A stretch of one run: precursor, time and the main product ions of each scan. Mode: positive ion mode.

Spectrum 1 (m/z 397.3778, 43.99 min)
123.058(33);
124.883(25);
141.174(13);
227.222(13);
281.314(12);
286.176(11);
298.743(35);
309.336(22);
323.379(100);
324.360(12);
339.355(33)

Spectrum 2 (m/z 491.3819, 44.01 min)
123.152(35);
165.178(18);
277.340(20);
281.198(14);
373.442(15);
375.446(22);
389.446(36);
405.876(24);
417.498(27);
432.791(15);
433.692(100);
435.442(24);
444.515(29);
445.652(31);
446.753(29);
449.833(15);
455.660(90);
461.723(24);
463.813(21);
472.767(55);
474.494(26);
483.119(25)

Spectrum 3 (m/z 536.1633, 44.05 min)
149.044(47);
167.055(17);
221.084(10);
223.063(9);
225.042(3);
239.094(6);
281.050(56);
299.061(100);
326.964(3);
341.016(7);
344.975(21);
359.028(16);
415.035(41);
503.103(2)

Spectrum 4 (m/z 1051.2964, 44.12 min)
675.000(51);
723.769(40);
792.816(40);
808.741(37);
842.080(43);
874.774(41);
879.072(37);
904.203(53);
904.937(39);
922.898(70);
930.029(49);
939.986(45);
940.788(85);
948.962(40);
949.752(36);
966.145(54);
966.807(69);
988.745(100);
992.001(42);
994.294(34);
1003.295(44);
1033.630(85)

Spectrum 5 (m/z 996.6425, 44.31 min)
492.675(33);
649.582(8);
654.682(11);
672.556(11);
677.723(7);
708.408(6);
792.760(25);
816.739(9);
820.854(7);
834.868(20);
856.991(15);
857.932(9);
911.761(62);
912.547(10);
934.487(10);
936.885(6);
953.806(9);
960.600(7);
962.902(7);
966.907(7);
978.910(100);
980.001(11)

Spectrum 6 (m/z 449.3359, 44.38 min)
97.108(30);
137.145(36);
151.146(86);
151.848(24);
183.174(19);
239.234(28);
289.704(51);
351.660(23);
365.442(45);
379.390(23);
392.408(22);
403.656(73);
405.678(19);
407.675(31);
417.769(33);
430.738(100);
432.461(76);
440.943(21)

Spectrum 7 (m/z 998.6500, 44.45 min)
493.707(8);
494.731(11);
618.458(6);
642.759(5);
656.880(8);
795.142(5);
818.911(14);
835.974(6);
836.989(13);
853.742(10);
878.679(15);
911.715(9);
913.703(31);
936.614(7);
938.604(9);
940.987(14);
953.942(5);
960.929(6);
963.844(8);
979.477(5);
980.982(100);
982.119(7)

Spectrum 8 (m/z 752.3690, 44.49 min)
146.981(4);
184.073(100);
227.200(7);
569.456(3);
665.410(5)

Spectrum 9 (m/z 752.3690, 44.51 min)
413.333(19);
569.645(29);
611.845(46);
616.109(29);
622.626(16);
629.897(39);
634.576(17);
653.802(31);
654.893(52);
689.812(28);
692.736(53);
693.672(100);
694.646(54);
709.752(38);
716.822(30);
717.655(19);
719.887(27);
720.821(19);
733.869(32);
734.730(91);
735.785(35);
740.778(16)

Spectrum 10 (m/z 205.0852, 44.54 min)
51.919(18);
101.112(17);
105.964(13);
109.088(70);
129.958(37);
146.132(74);
147.102(92);
161.102(29);
171.077(100)

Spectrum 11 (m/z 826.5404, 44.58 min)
184.122(79);
545.704(10);
562.676(12);
641.812(67);
643.780(10);
685.823(23);
703.860(14);
705.598(11);
713.871(11);
714.993(9);
727.420(9);
739.764(78);
741.762(17);
763.723(8);
766.619(13);
767.787(31);
768.775(16);
783.839(19);
790.936(8);
791.745(8);
808.888(100);
809.979(11)

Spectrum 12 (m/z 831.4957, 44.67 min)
255.316(3);
265.161(3);
283.099(100);
283.995(4);
549.654(39);
571.656(35);
589.768(7);
646.755(4);
746.815(2);
813.637(2);
814.333(2);
823.047(4)

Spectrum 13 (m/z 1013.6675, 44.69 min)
423.354(26);
526.755(28);
666.730(44);
680.481(23);
791.810(26);
826.892(40);
839.689(28);
851.831(91);
865.404(37);
867.661(39);
869.743(32);
871.804(25);
893.974(58);
923.970(32);
928.260(36);
928.971(100);
942.076(45);
953.786(95);
954.642(36);
978.743(40);
996.093(60);
996.871(35)

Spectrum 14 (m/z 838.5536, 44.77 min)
115.075(4);
120.966(4);
146.981(7);
184.073(43);
207.997(52);
227.199(16);
255.231(25);
265.998(4);
274.700(4);
329.678(4);
417.358(4);
488.818(4);
523.042(4);
558.584(4);
631.565(16);
649.335(7);
653.552(7);
655.483(10);
744.492(4);
774.750(4);
822.564(4);
838.562(100)

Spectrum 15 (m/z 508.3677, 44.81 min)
109.101(4);
123.116(3);
280.264(2);
296.330(2);
314.341(100);
490.467(4);
490.944(4)

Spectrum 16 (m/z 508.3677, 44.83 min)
225.213(10);
292.343(7);
315.328(97);
316.117(14);
350.343(7);
432.830(8);
445.069(15);
445.734(9);
449.933(16);
452.388(36);
460.661(9);
462.555(38);
463.699(24);
464.664(10);
472.726(45);
473.490(16);
476.699(10);
478.702(8);
480.657(11);
484.831(13);
491.532(100);
500.105(13)

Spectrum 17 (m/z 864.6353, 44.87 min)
227.244(66);
227.955(5);
255.311(100);
485.319(3);
487.419(5);
515.485(4);
847.110(5);
847.874(27)

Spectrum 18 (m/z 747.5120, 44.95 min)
184.073(100);
185.076(11);
463.220(2);
563.461(5);
564.467(25);
688.460(5)

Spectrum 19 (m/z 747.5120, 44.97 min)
184.073(26);
184.991(7);
313.294(5);
463.478(4);
562.758(14);
563.719(5);
564.750(17);
606.811(7);
623.738(6);
649.713(4);
662.867(3);
665.645(4);
666.809(5);
683.785(4);
687.723(19);
688.664(100);
689.629(5);
698.808(4);
711.881(7);
729.057(7);
729.761(22);
730.711(7)

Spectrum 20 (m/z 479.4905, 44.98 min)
140.176(100);
348.673(2);
404.667(4);
419.505(5);
422.807(2);
423.476(10);
433.401(8);
434.514(36);
462.511(11)

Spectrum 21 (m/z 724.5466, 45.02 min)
184.187(100);
386.434(6);
390.458(40);
391.364(2);
541.676(18);
583.790(6);
599.853(2);
600.763(3);
625.877(7);
626.838(7);
664.862(3);
665.677(86);
666.693(5);
681.775(2);
705.799(3);
706.771(11);
707.739(5)

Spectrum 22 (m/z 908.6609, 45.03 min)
227.246(70);
255.287(100);
256.124(3);
549.650(11);
573.685(43);
746.658(2);
823.759(3);
848.761(3);
891.066(6);
891.895(13)

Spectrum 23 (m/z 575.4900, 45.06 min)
244.307(5);
313.379(72);
314.374(100);
517.577(7);
557.694(16);
558.656(3)

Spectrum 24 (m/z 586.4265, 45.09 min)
267.310(10);
295.309(8);
388.721(7);
400.379(6);
406.273(7);
460.476(10);
474.561(8);
486.483(9);
505.609(9);
522.397(7);
523.601(15);
526.580(13);
527.413(7);
528.509(27);
530.506(54);
541.708(22);
550.725(8);
551.609(17);
555.330(7);
567.776(18);
568.676(94);
569.600(100)

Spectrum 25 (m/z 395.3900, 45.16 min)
83.102(13);
95.131(44);
99.121(9);
107.129(14);
111.105(45);
123.136(43);
125.155(49);
137.122(34);
141.152(8);
149.186(100);
153.129(27);
167.173(27);
179.230(14);
209.162(10);
251.270(8);
275.317(23);
336.741(9);
338.691(8);
339.357(79);
367.436(9);
378.454(26)

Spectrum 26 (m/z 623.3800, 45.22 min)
399.135(2);
455.197(31);
511.260(100);
567.322(50);
623.382(8)

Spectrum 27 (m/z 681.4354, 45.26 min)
184.140(17);
363.412(5);
419.498(18);
490.937(6);
493.717(7);
547.130(6);
565.684(6);
569.676(100);
587.676(7);
618.787(10);
621.904(9);
623.089(7);
623.741(9);
624.507(7);
625.659(16);
635.872(12);
637.022(14);
637.924(6);
645.747(7);
662.773(21);
663.675(53);
664.721(11)

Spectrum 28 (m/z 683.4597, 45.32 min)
370.674(44);
420.264(15);
423.726(14);
429.661(16);
517.806(17);
541.722(29);
552.965(57);
565.643(21);
570.863(64);
571.724(35);
602.652(16);
607.867(24);
619.926(28);
624.645(15);
625.803(45);
626.709(17);
627.793(22);
646.933(14);
652.689(15);
664.690(33);
665.797(100);
666.796(35)

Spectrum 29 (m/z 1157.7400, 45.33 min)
133.086(2);
227.200(52);
228.203(16);
255.231(100);
256.234(37);
283.262(49);
284.266(25);
418.376(2);
797.645(2)

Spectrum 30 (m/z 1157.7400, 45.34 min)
256.317(36);
257.236(4);
283.352(100);
416.470(4);
437.455(3);
497.541(3);
516.709(3);
559.646(4);
561.105(3);
570.693(3);
798.868(3);
807.724(4);
866.797(3);
887.147(4);
896.875(3);
915.023(5);
988.137(3);
1041.973(4);
1080.295(3);
1139.839(5);
1140.543(9);
1141.179(38)

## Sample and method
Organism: Homo sapiens
MS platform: LTQ Orbitrap Velos
Sample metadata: treatment: icMERS-CoV infection; time: 36 h; material: primary human airway epithelial cells; method: lipidomics LC-MS/MS positive mode, HSS T3 column, LTQ Orbitrap Velos
Title: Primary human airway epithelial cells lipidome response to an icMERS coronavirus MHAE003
